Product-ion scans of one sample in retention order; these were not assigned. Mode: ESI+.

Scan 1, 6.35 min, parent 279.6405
184.0698(100%)
124.9971(51%)
240.0925(38%)
181.0234(32%)
104.1027(22%)
198.9630(20%)
190.9569(18%)
136.9267(16%)
162.9430(16%)
185.0699(13%)

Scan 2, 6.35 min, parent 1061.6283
542.3088(100%)
184.0684(62%)
520.3270(46%)
544.3238(35%)
543.3119(28%)
1061.6262(17%)
483.2380(12%)
545.3298(11%)
521.3259(11%)

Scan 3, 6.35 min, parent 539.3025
483.2363(100%)
146.9780(71%)
337.2657(49%)
240.0932(15%)
104.1050(11%)
359.2474(9%)
184.0699(8%)
338.2675(5%)

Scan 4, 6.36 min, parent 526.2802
184.0693(100%)
186.0729(45%)
185.0720(38%)
187.0770(15%)
104.1035(7%)
185.1258(6%)
124.9940(4%)
163.1444(4%)

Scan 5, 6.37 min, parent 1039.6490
520.3286(100%)
184.0690(73%)
521.3313(28%)
1039.6498(22%)
522.3344(5%)

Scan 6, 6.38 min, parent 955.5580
478.2824(100%)
479.2860(25%)
337.2663(25%)
460.2718(15%)
338.2690(5%)
461.2763(4%)

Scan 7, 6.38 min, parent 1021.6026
544.3279(100%)
184.0686(85%)
520.3282(40%)
545.3317(29%)
521.3312(12%)
546.3364(6%)
185.0722(5%)

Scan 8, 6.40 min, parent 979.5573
502.2833(100%)
478.2837(69%)
503.2883(27%)
361.2670(25%)
337.2650(23%)
479.2870(17%)
484.2723(15%)
460.2696(14%)
362.2734(6%)
504.2853(5%)

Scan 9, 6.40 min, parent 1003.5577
502.2816(100%)
526.2830(37%)
503.2874(30%)
361.2652(24%)
478.2822(24%)
484.2725(15%)
527.2892(13%)
385.2667(11%)
524.2620(9%)
337.2632(7%)

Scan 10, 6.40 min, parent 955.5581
478.2836(100%)
337.2636(30%)
460.2746(25%)
479.2907(19%)
502.2816(10%)
184.0687(7%)
461.2692(5%)
504.2903(5%)
503.2787(5%)
338.2706(5%)

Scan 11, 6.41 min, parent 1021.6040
184.0692(100%)
520.3303(57%)
544.3257(43%)
521.3305(24%)
502.2812(18%)
545.3359(14%)
185.0728(11%)
524.2595(11%)
494.3062(9%)
313.2674(8%)

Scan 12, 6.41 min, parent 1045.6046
184.0692(100%)
544.3279(91%)
520.3285(54%)
568.3311(37%)
478.2798(26%)
545.3311(25%)
566.3082(22%)
542.3102(17%)
521.3319(11%)
526.2826(10%)

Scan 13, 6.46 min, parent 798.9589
104.1044(100%)
542.2986(54%)
520.3253(43%)
521.3281(15%)
543.3027(13%)
184.0652(12%)
566.3198(11%)
544.3156(7%)
483.2365(6%)
542.2386(5%)

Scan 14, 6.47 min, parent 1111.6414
544.3251(100%)
568.3240(96%)
569.3307(38%)
545.3252(32%)
1111.6490(32%)
104.1047(31%)
590.3054(18%)
542.3052(17%)
520.3241(14%)
546.3333(12%)

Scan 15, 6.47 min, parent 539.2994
483.2360(100%)
104.1036(61%)
184.0694(10%)
146.9780(9%)
484.2381(9%)
502.3137(6%)
337.2610(5%)

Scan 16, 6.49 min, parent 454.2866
313.2690(100%)
314.2711(21%)
282.2753(14%)
257.2440(14%)
95.0846(10%)
109.1002(8%)
239.2321(8%)

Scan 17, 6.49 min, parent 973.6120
520.3331(100%)
521.3351(30%)
184.0699(12%)
104.1055(7%)

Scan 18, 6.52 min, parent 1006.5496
498.2776(100%)
313.2677(82%)
480.2713(36%)
393.2343(36%)
106.0493(34%)
314.2684(23%)
508.3354(22%)
499.2840(20%)
481.2692(13%)
326.2678(12%)

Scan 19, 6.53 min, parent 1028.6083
520.3337(100%)
521.3359(30%)
508.3352(17%)
184.0732(16%)
104.1050(9%)
520.2646(9%)
522.3444(6%)

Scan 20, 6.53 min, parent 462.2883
290.2798(100%)
308.2888(35%)
291.2812(30%)
98.9828(18%)
81.0679(13%)
95.0842(12%)
155.0064(11%)
135.1131(10%)
109.0980(9%)
121.1009(8%)

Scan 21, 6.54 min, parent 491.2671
184.0696(100%)
337.2592(17%)
155.0059(15%)
124.9961(12%)
98.9833(11%)
104.1017(11%)
133.0972(9%)
121.0958(8%)
229.0439(8%)
95.0848(7%)

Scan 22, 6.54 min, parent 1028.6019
520.3294(100%)
521.3316(32%)
184.0703(16%)
508.3289(16%)
104.1056(9%)
520.2525(7%)
518.3110(6%)
522.3382(6%)
337.2699(5%)

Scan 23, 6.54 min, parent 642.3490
339.2834(100%)
188.0885(39%)
151.0731(38%)
558.3094(23%)
152.0702(23%)
559.3124(16%)
184.0698(16%)
340.2874(13%)
294.0605(11%)
206.0952(10%)

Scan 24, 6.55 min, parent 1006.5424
496.3282(100%)
184.0696(95%)
497.3340(27%)
508.3285(18%)
313.2691(9%)
498.2734(8%)
509.3334(6%)
1003.6534(5%)
498.3387(5%)
185.0730(4%)

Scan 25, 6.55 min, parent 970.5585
184.0698(100%)
520.3265(85%)
518.3148(72%)
496.3369(52%)
462.2947(27%)
521.3382(22%)
508.3343(19%)
519.3134(17%)
463.3003(10%)
476.2576(9%)

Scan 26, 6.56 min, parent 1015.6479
496.3291(100%)
520.3291(99%)
518.3114(83%)
184.0693(71%)
1015.6517(41%)
521.3320(24%)
497.3322(24%)
519.3128(22%)
1013.6341(17%)
459.2368(10%)

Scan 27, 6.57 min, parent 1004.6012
184.0694(100%)
496.3293(81%)
497.3318(20%)
508.3282(19%)
518.3102(8%)
509.3351(7%)
185.0723(6%)
104.1030(5%)
498.3381(4%)
506.3494(4%)

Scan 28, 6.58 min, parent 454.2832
313.2665(100%)
282.2725(22%)
314.2705(22%)
283.2762(4%)

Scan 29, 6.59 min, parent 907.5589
454.2824(100%)
313.2661(35%)
455.2859(22%)
436.2722(22%)
314.2698(7%)
437.2760(5%)
393.2314(4%)

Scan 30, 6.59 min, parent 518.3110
184.0689(100%)
146.9782(22%)
104.1050(14%)
313.2656(14%)
314.2715(5%)
459.2400(5%)
185.0730(4%)

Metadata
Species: Mus musculus
Acquired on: maXis
Treatment: vehicle gavage
Material: duodenum
Health: healthy
Background: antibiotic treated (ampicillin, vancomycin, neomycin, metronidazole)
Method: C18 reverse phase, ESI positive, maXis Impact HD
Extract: methanol-water (7:3)
Study: Antibiotic Mice All Tissue
MassIVE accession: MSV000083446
